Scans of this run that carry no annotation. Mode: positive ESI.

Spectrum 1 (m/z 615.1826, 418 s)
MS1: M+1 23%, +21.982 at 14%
112.054 [1000]  324.074 [318]  427.002 [25]

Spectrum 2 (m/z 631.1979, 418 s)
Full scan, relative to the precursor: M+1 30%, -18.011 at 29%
112.054 [105]  324.069 [58]  327.094 [1000]

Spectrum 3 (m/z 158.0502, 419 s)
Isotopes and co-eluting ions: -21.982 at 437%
40.936 [428]  41.979 [428]  43.019 [428]  47.957 [428]  48.913 [428]  51.076 [428]  52.049 [428]  53.018 [428]  56.057 [428]  56.964 [428]
58.079 [428]  62.991 [428]  70.067 [1000]  71.090 [428]  72.083 [500]  81.044 [500]  82.053 [500]  83.067 [1000]  84.084 [1000]  88.959 [428]
93.051 [500]  94.869 [428]  95.062 [428]  96.069 [428]  98.976 [500]  109.137 [500]  110.081 [1000]  112.083 [1000]

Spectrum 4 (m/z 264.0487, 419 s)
56.052 [1000]  69.032 [333]  71.076 [667]  80.051 [333]  86.102 [667]  88.024 [667]  93.877 [333]  97.033 [667]  98.068 [667]  101.061 [333]
104.112 [333]  112.053 [667]  113.054 [333]  114.036 [333]  115.038 [333]  118.917 [333]  131.058 [333]  134.031 [667]  136.039 [333]  148.077 [333]
154.036 [333]  159.068 [333]  160.051 [1000]  160.940 [333]  162.952 [333]  175.056 [1000]  184.083 [667]  186.970 [667]

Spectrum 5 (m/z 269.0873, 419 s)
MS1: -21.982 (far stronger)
43.020 [500]  60.049 [500]  84.043 [500]  86.032 [500]  107.054 [1000]  109.039 [500]  115.056 [500]  120.043 [500]  121.100 [500]  123.119 [500]
125.080 [500]  128.077 [500]  136.065 [1000]  136.942 [500]  137.057 [500]  160.044 [500]  168.092 [500]  178.126 [500]  185.044 [500]  185.844 [428]
189.095 [428]  190.135 [500]  191.163 [428]  196.067 [1000]  223.141 [500]  223.977 [500]  241.065 [500]  263.830 [500]

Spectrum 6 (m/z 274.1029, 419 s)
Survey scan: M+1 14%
60.047 [120]  70.068 [120]  81.033 [120]  82.067 [120]  84.046 [179]  95.052 [120]  98.103 [120]  99.062 [120]  102.056 [120]  108.046 [120]
110.061 [120]  111.044 [60]  112.053 [120]  121.030 [1000]  122.064 [120]  124.078 [120]  125.022 [120]  130.055 [179]  132.050 [120]  150.059 [120]
151.048 [120]  169.063 [120]  171.086 [120]  179.039 [179]  184.081 [120]  197.051 [120]  199.076 [120]  227.840 [120]

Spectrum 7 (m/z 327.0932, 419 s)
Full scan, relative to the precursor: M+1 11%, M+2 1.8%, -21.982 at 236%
41.041 [29]  57.077 [29]  66.036 [29]  69.038 [29]  80.974 [44]  94.030 [44]  97.030 [282]  98.035 [73]  98.986 [266]  112.055 [44]
113.031 [29]  115.039 [29]  124.044 [44]  136.067 [111]  136.936 [29]  152.033 [246]  156.036 [29]  170.049 [276]  179.048 [29]  180.033 [228]
198.046 [1000]  229.092 [58]  239.074 [29]  281.080 [44]  309.091 [58]

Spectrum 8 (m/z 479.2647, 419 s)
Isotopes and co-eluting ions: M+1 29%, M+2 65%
60.046 [25]  70.066 [25]  97.034 [13]  98.992 [13]  126.061 [25]  132.080 [13]  138.055 [13]  144.080 [25]  152.036 [25]  157.108 [13]
158.103 [13]  170.051 [25]  171.804 [25]  172.861 [13]  174.036 [13]  175.126 [38]  186.081 [25]  189.034 [13]  198.042 [63]  258.166 [51]
259.151 [63]  276.173 [460]  307.149 [25]  327.098 [63]  359.210 [38]  364.163 [38]  461.254 [38]  479.270 [1000]

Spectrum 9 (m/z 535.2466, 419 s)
70.067 [38]  112.055 [38]  126.061 [38]  144.078 [38]  186.087 [57]  199.118 [57]  204.092 [147]  217.088 [38]  227.109 [355]  235.106 [38]
276.177 [38]  314.154 [38]  324.068 [38]  332.161 [1000]  429.063 [38]  479.267 [148]

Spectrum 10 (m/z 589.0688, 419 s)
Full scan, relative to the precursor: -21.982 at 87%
200.936 [63]  249.059 [24]  296.969 [59]  314.964 [34]  329.036 [49]  347.041 [21]  427.008 [1000]

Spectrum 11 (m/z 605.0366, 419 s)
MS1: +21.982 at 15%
126.060 [69]  135.064 [69]  138.055 [139]  147.052 [35]  149.997 [35]  156.825 [35]  168.070 [173]  180.093 [653]  186.085 [347]  200.936 [69]
204.094 [829]  224.080 [69]  232.958 [69]  298.106 [69]  312.930 [104]  329.036 [104]  330.937 [104]  347.041 [69]  363.000 [139]  378.961 [104]
381.944 [69]  412.973 [69]  427.008 [829]  442.981 [1000]  460.982 [104]  475.000 [104]  509.097 [69]  543.143 [69]

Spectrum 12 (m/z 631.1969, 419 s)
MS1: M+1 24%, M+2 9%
170.047 [25]  180.093 [25]  327.096 [1000]  427.002 [25]  428.013 [25]  442.981 [25]

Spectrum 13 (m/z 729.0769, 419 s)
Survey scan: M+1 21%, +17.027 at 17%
97.031 [837]  141.839 [78]  176.997 [78]  178.960 [39]  195.018 [78]  204.096 [78]  205.097 [39]  209.018 [39]  213.018 [117]  215.020 [39]
227.077 [117]  235.794 [39]  251.102 [39]  274.978 [196]  292.996 [157]  307.051 [117]  324.073 [39]  325.056 [549]  327.101 [385]  332.140 [39]
344.092 [39]  360.655 [39]  385.178 [39]  403.755 [39]  405.024 [1000]  433.845 [39]  631.313 [78]  729.069 [157]

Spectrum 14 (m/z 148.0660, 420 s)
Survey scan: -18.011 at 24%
41.042 [55]  56.050 [183]  57.056 [36]  74.006 [55]  84.048 [1000]  85.051 [270]  88.027 [36]  102.060 [36]  106.908 [73]

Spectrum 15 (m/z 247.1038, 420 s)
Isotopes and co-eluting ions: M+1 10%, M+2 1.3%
84.047 [48]  119.038 [21]  136.065 [1000]  148.065 [70]  190.077 [23]  230.075 [21]

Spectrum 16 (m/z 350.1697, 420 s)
46.066 [221]  70.067 [27]  84.048 [174]  88.041 [214]  97.031 [27]  98.036 [36]  102.058 [123]  119.035 [27]  130.052 [290]  136.065 [1000]
137.069 [241]  138.070 [98]  144.077 [27]  148.065 [500]  158.049 [96]

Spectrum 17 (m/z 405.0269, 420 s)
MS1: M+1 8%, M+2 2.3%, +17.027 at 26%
97.031 [1000]  113.040 [32]  227.075 [21]

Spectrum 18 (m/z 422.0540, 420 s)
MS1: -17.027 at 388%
97.031 [1000]  227.077 [22]

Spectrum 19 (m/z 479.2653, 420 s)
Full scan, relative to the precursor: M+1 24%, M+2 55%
84.044 [33]  97.033 [510]  113.037 [33]  126.057 [22]  144.080 [22]  158.102 [22]  175.132 [22]  186.081 [33]  204.090 [33]  213.159 [22]
227.075 [44]  232.150 [22]  241.134 [22]  258.168 [22]  259.149 [70]  274.978 [22]  276.177 [597]  305.101 [22]  307.142 [55]  359.213 [66]
461.251 [22]  479.267 [1000]

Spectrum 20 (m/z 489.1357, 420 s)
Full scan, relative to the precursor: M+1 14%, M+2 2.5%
184.079 [234]  226.087 [47]  264.050 [1000]  280.103 [23]  360.076 [331]  378.086 [106]  489.132 [31]

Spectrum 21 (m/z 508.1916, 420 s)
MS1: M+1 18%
70.069 [69]  84.046 [69]  112.056 [46]  145.064 [46]  156.069 [334]  173.098 [1000]  179.054 [115]  183.160 [46]  184.081 [374]  201.090 [46]
226.083 [69]  232.088 [69]  233.069 [377]  246.028 [46]  250.109 [46]  264.045 [922]  280.103 [69]  290.088 [46]  291.080 [46]  298.109 [46]
308.101 [115]  344.110 [223]  360.076 [608]  361.130 [160]  378.089 [179]  379.147 [92]  433.175 [46]  489.154 [69]

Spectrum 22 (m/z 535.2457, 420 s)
41.020 [26]  84.043 [51]  123.939 [26]  126.066 [26]  130.109 [26]  136.059 [26]  138.056 [51]  144.072 [26]  156.074 [51]  168.074 [26]
173.096 [77]  179.050 [51]  184.081 [26]  186.089 [103]  199.114 [103]  204.092 [128]  212.038 [26]  213.083 [26]  216.019 [51]  217.094 [26]
226.077 [51]  226.817 [26]  227.111 [425]  235.104 [51]  332.158 [1000]  361.136 [51]  379.144 [51]  535.242 [103]

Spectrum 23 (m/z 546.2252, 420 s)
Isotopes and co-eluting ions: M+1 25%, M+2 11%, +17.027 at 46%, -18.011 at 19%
85.033 [65]  124.064 [33]  126.057 [207]  129.101 [33]  131.120 [33]  136.074 [33]  138.058 [130]  144.073 [33]  145.052 [65]  163.072 [33]
168.070 [130]  173.094 [33]  186.083 [163]  187.068 [33]  204.092 [1000]  222.103 [204]  228.932 [33]  258.075 [33]  264.118 [130]  277.047 [33]
312.170 [33]  314.147 [33]  332.171 [130]  361.368 [65]  366.147 [98]  384.155 [65]  450.025 [65]  535.258 [65]

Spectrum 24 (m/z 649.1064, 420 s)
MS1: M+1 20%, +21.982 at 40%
70.058 [43]  86.103 [43]  97.030 [1000]  102.923 [85]  113.036 [43]  136.062 [85]  160.083 [43]  168.048 [43]  195.016 [43]  204.100 [85]
206.818 [43]  213.020 [213]  222.103 [43]  227.075 [85]  246.182 [43]  259.228 [43]  274.012 [43]  293.107 [43]  309.088 [43]  311.001 [43]
324.066 [85]  325.056 [767]  347.031 [43]  348.097 [171]  445.013 [85]  486.178 [85]  546.295 [85]  589.060 [85]

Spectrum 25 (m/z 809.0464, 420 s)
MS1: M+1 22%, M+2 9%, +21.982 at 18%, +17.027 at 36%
40.024 [85]  61.040 [85]  84.022 [85]  97.031 [425]  136.067 [85]  164.005 [85]  209.059 [85]  227.080 [85]  252.317 [85]  274.983 [170]
292.996 [255]  307.044 [255]  325.053 [255]  350.045 [85]  354.209 [85]  359.277 [85]  372.955 [85]  378.663 [85]  405.029 [1000]  416.456 [85]
454.964 [85]  458.737 [85]  484.992 [425]  490.902 [85]  501.052 [170]  503.720 [85]  506.778 [85]  809.039 [425]

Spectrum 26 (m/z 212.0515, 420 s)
43.031 [233]  44.051 [1000]  69.049 [58]  83.054 [58]  87.061 [175]  90.058 [486]  97.038 [58]  98.004 [58]  108.078 [58]  114.069 [490]
123.002 [389]  123.984 [862]  130.016 [58]  139.047 [50]  141.036 [50]  144.070 [50]  145.170 [50]  148.176 [50]  149.026 [50]  150.050 [58]
152.062 [50]  153.107 [50]  156.805 [50]  157.978 [50]  158.103 [50]  166.141 [50]  167.066 [50]  205.218 [58]

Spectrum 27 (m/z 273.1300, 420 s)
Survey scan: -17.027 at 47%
57.076 [98]  57.998 [98]  60.047 [114]  70.067 [1000]  71.093 [114]  75.026 [114]  80.978 [114]  98.039 [228]  99.092 [114]  110.979 [228]
113.048 [114]  116.074 [342]  123.967 [114]  151.053 [114]  152.064 [228]  154.072 [228]  158.056 [114]  170.067 [114]  181.157 [98]  182.098 [98]
183.000 [98]  198.066 [114]  210.091 [342]  211.110 [114]  227.067 [114]  228.104 [114]  229.060 [114]  239.992 [114]

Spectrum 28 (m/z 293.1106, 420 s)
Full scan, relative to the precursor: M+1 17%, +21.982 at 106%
60.045 [31]  74.062 [54]  86.061 [103]  88.041 [180]  102.059 [53]  104.074 [31]  114.056 [95]  132.069 [1000]  160.064 [351]

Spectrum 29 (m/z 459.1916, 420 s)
60.047 [200]  70.067 [400]  74.062 [200]  84.048 [200]  86.058 [200]  97.026 [200]  98.036 [200]  102.059 [1000]  104.118 [200]  114.062 [400]
122.847 [200]  129.106 [200]  130.056 [800]  132.067 [800]  134.042 [200]  135.053 [400]  148.065 [400]  155.087 [400]  160.071 [400]  181.094 [800]
183.085 [400]  184.093 [400]  197.141 [400]  241.091 [600]  259.104 [800]  284.137 [600]  347.052 [400]  441.173 [400]

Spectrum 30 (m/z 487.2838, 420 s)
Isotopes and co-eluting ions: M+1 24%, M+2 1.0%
70.068 [16]  112.091 [6]  129.104 [12]  212.145 [9]  229.138 [15]  237.140 [31]  294.171 [6]  326.192 [32]  337.164 [6]  381.202 [10]
383.227 [10]  398.230 [18]  416.244 [94]  445.259 [9]  452.234 [6]  457.266 [13]  469.272 [7]  470.258 [32]  485.781 [7]  487.281 [1000]

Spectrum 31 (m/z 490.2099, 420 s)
70.066 [75]  74.058 [45]  112.091 [45]  113.070 [60]  115.092 [75]  183.085 [45]  184.079 [247]  185.089 [75]  201.090 [60]  241.143 [79]
264.049 [606]  265.051 [261]  273.124 [188]  281.108 [60]  322.166 [207]  357.202 [156]  360.073 [176]  361.072 [204]  374.180 [108]  375.209 [461]
378.089 [60]  379.087 [126]  416.250 [75]  428.208 [75]  446.217 [60]  455.198 [109]  472.229 [75]  487.281 [1000]

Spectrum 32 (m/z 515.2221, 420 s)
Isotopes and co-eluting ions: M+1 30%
180.093 [1000]  490.255 [115]

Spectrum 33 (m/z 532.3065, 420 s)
61.992 [106]  85.103 [106]  102.059 [213]  115.018 [106]  123.061 [213]  136.067 [106]  143.023 [319]  175.126 [106]  180.095 [1000]  184.085 [319]
185.091 [213]  191.787 [106]  197.033 [106]  209.130 [106]  223.090 [106]  241.099 [106]  259.124 [106]  283.157 [106]  302.175 [106]  312.177 [213]
319.096 [106]  327.129 [106]  329.250 [106]  330.173 [106]  368.021 [106]  399.811 [106]  411.065 [106]  417.237 [106]

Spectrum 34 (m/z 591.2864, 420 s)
138.060 [156]  168.072 [156]  186.087 [78]  202.913 [78]  204.092 [1000]  222.105 [234]  244.054 [156]  252.065 [78]  254.155 [78]  279.086 [78]
288.081 [78]  302.150 [78]  315.239 [78]  366.155 [156]  401.074 [156]  427.010 [156]  428.004 [234]  429.005 [156]  443.082 [156]  444.082 [312]
461.112 [156]  462.099 [630]  468.562 [156]  528.219 [234]  529.173 [156]  532.300 [234]  545.136 [156]  573.134 [808]

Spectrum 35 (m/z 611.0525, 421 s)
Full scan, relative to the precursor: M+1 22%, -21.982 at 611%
60.049 [68]  70.068 [135]  113.034 [68]  147.069 [68]  177.040 [68]  204.100 [68]  211.031 [68]  213.120 [68]  221.036 [68]  222.101 [68]
226.132 [68]  229.896 [68]  248.831 [68]  282.063 [135]  309.088 [68]  310.097 [68]  346.824 [68]  348.102 [68]  350.998 [68]  355.075 [270]
356.092 [203]  369.025 [203]  371.107 [68]  448.982 [1000]  482.124 [135]  573.138 [135]  591.153 [203]  611.043 [203]

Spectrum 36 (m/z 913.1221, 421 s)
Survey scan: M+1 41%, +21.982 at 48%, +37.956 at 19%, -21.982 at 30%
46.990 [76]  171.117 [76]  179.822 [76]  204.096 [151]  232.214 [76]  242.015 [76]  308.101 [76]  347.054 [151]  348.068 [76]  355.056 [76]
369.011 [76]  395.121 [76]  427.002 [1000]  429.800 [76]  449.006 [76]  478.412 [76]  509.097 [151]  509.690 [76]  578.916 [76]  589.060 [833]
606.113 [151]  611.033 [151]  611.148 [76]  611.318 [76]  612.058 [76]  619.602 [76]  671.077 [151]  751.040 [391]

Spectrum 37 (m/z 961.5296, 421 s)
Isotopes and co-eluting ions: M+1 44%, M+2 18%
74.997 [9]  192.048 [9]  418.400 [9]  427.010 [19]  456.845 [9]  470.755 [9]  477.660 [9]  513.759 [9]  554.220 [9]  589.077 [19]
616.227 [9]  630.914 [9]  641.840 [9]  708.362 [19]  709.136 [9]  751.059 [19]  761.812 [9]  776.380 [9]  799.251 [9]  819.123 [9]
850.551 [9]  874.448 [9]  890.534 [9]  893.010 [19]  913.082 [19]  932.833 [19]  958.547 [19]  961.521 [1000]

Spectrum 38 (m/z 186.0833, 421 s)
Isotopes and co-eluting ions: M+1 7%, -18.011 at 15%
43.017 [667]  45.036 [333]  56.056 [333]  60.082 [667]  65.043 [333]  68.053 [667]  69.033 [667]  70.030 [333]  71.076 [667]  80.055 [1000]
81.040 [667]  82.067 [333]  83.010 [333]  84.048 [667]  86.100 [667]  96.047 [1000]  97.042 [333]  98.068 [667]  98.980 [333]  100.986 [333]
102.971 [333]  106.073 [333]  109.035 [667]  123.069 [667]  125.072 [333]  126.060 [667]  138.060 [333]  144.075 [1000]

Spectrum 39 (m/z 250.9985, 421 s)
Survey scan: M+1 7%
56.048 [42]  57.037 [42]  70.069 [42]  78.985 [42]  80.050 [84]  84.048 [168]  85.029 [84]  86.060 [84]  96.047 [42]  98.057 [42]
102.058 [84]  106.069 [42]  114.062 [42]  122.087 [42]  123.049 [42]  124.053 [42]  126.057 [42]  130.055 [168]  142.060 [42]  149.026 [42]
152.083 [42]  158.953 [284]  170.086 [84]  174.096 [42]  188.086 [84]  196.978 [294]  216.087 [84]  223.985 [1000]

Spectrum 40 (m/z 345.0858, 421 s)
57.035 [23]  70.064 [23]  72.084 [23]  84.046 [57]  94.027 [23]  98.990 [23]  112.044 [107]  136.065 [1000]  147.073 [23]  148.065 [164]
164.064 [23]  174.086 [34]  176.065 [75]  178.075 [23]  181.994 [23]  190.078 [69]  192.056 [23]  199.012 [23]  201.096 [23]  202.083 [23]
218.071 [46]  219.109 [140]  229.092 [112]  230.073 [276]  247.102 [339]  283.044 [23]

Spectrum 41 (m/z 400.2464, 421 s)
70.071 [274]  73.085 [274]  86.098 [274]  97.034 [274]  100.081 [274]  102.060 [410]  136.069 [410]  137.067 [274]  148.070 [137]  152.057 [137]
155.091 [137]  157.087 [137]  167.999 [137]  173.101 [137]  175.137 [137]  176.061 [137]  192.077 [274]  196.126 [274]  230.082 [274]  247.098 [410]
250.116 [274]  251.106 [274]  254.171 [274]  255.158 [274]  303.197 [274]  345.101 [410]  375.843 [274]  400.252 [1000]

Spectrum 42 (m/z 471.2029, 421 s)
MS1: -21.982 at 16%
70.066 [500]  85.028 [500]  102.058 [500]  130.063 [500]  146.088 [500]  147.085 [750]  171.082 [250]  172.069 [500]  173.096 [250]  176.072 [250]
179.010 [250]  181.100 [750]  189.097 [1000]  208.071 [500]  209.102 [500]  225.095 [1000]  227.124 [750]  234.002 [500]  238.082 [500]  239.081 [750]
257.094 [500]  273.119 [750]  291.128 [500]  309.155 [500]  342.147 [500]  348.058 [500]  387.119 [750]  417.150 [500]

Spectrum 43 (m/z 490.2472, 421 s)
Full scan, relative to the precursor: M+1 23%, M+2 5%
70.068 [10]  74.061 [10]  113.075 [13]  115.092 [16]  155.089 [10]  184.081 [19]  185.080 [16]  201.100 [15]  223.136 [10]  241.139 [40]
264.054 [55]  265.048 [29]  273.135 [60]  313.169 [10]  322.166 [33]  329.206 [13]  340.174 [10]  356.172 [10]  357.204 [55]  360.079 [13]
361.072 [28]  374.186 [27]  375.209 [126]  428.208 [16]  446.229 [13]  455.207 [13]  472.238 [22]  490.249 [1000]

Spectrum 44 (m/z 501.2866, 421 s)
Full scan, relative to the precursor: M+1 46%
70.066 [61]  84.080 [61]  86.099 [61]  102.058 [61]  115.089 [91]  129.108 [91]  158.093 [30]  178.101 [30]  185.842 [30]  201.102 [30]
204.098 [30]  212.112 [30]  223.132 [30]  230.075 [30]  239.161 [61]  240.103 [152]  244.175 [61]  253.150 [61]  264.043 [61]  265.058 [61]
273.140 [61]  357.202 [61]  375.211 [121]  386.221 [61]  428.196 [61]  455.207 [61]  488.765 [61]  490.249 [1000]

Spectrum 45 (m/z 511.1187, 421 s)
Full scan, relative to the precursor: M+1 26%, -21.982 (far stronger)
86.096 [750]  134.035 [500]  136.064 [500]  146.981 [750]  162.095 [250]  174.096 [250]  177.038 [500]  179.056 [250]  185.086 [250]  188.040 [250]
193.086 [250]  204.090 [250]  206.071 [500]  209.100 [250]  214.005 [250]  217.080 [250]  225.842 [250]  226.094 [250]  226.965 [500]  234.298 [250]
286.043 [500]  322.984 [500]  328.037 [750]  340.983 [500]  400.075 [500]  452.040 [750]  501.288 [750]  511.122 [1000]

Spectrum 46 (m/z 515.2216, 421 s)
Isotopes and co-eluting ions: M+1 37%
180.095 [1000]

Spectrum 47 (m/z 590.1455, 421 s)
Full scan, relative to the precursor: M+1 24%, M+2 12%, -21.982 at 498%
156.087 [6]  167.048 [6]  180.095 [38]  200.932 [6]  216.995 [6]  221.034 [6]  227.073 [6]  229.096 [6]  232.274 [6]  278.079 [39]
278.222 [13]  296.101 [13]  299.039 [13]  317.030 [19]  328.067 [13]  362.047 [19]  386.069 [13]  427.022 [44]  428.013 [101]  443.085 [80]
461.094 [196]  515.117 [19]  528.152 [13]  554.104 [19]  572.139 [269]  573.111 [13]  573.218 [13]  590.142 [1000]

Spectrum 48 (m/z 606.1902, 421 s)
86.096 [152]  169.110 [76]  180.101 [152]  184.062 [152]  186.075 [152]  202.081 [303]  204.092 [152]  205.089 [76]  209.132 [76]  213.128 [76]
219.220 [76]  231.051 [76]  263.087 [76]  267.056 [76]  298.157 [76]  333.076 [152]  344.032 [303]  346.052 [152]  348.084 [152]  355.091 [379]
402.099 [152]  403.196 [840]  443.097 [228]  461.091 [228]  477.134 [848]  572.139 [303]  588.112 [1000]  590.135 [841]

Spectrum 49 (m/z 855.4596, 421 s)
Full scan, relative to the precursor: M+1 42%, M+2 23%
97.030 [19]  102.910 [19]  246.184 [19]  282.196 [19]  326.771 [19]  327.187 [19]  332.153 [19]  333.073 [37]  372.909 [19]  385.729 [19]
403.210 [37]  477.122 [37]  479.252 [19]  497.237 [19]  588.109 [56]  588.364 [16]  589.172 [16]  590.609 [16]  591.693 [16]  606.138 [74]
606.262 [19]  607.339 [19]  616.314 [37]  687.349 [19]  736.392 [19]  846.433 [19]  852.807 [19]  855.452 [1000]

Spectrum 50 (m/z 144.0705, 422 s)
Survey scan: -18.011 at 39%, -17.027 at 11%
43.025 [428]  44.038 [428]  47.044 [428]  47.979 [428]  49.032 [428]  50.079 [428]  52.970 [428]  54.033 [428]  55.026 [428]  56.052 [1000]
59.012 [428]  66.035 [428]  69.036 [1000]  70.067 [500]  74.019 [428]  75.956 [428]  78.036 [428]  78.944 [428]  80.049 [428]  80.993 [428]
84.044 [428]  87.048 [428]  87.930 [428]  93.061 [428]  95.071 [428]  96.102 [500]  97.099 [428]  98.064 [500]

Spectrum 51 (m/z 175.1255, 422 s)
41.041 [29]  43.029 [29]  56.050 [29]  60.057 [115]  70.067 [1000]  71.049 [44]  72.083 [58]  84.083 [58]  98.058 [29]  112.087 [29]
116.074 [73]  130.069 [29]

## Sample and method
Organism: Homo sapiens
Instrument: ABI Sciex 6600 TripleTOF
Sample: material: breast cancer cells; strain: MCF-7; genotype: YEATS6 knockdown; chromatography: Reversed phase; ACQUITY UPLC BEH Amide (100 x 2.1mm,1.7um); sample source: MCF-7 cell
Data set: Untargeted metabolomic profile in control and YEATS4 knockdown MCF-7 cells
Repository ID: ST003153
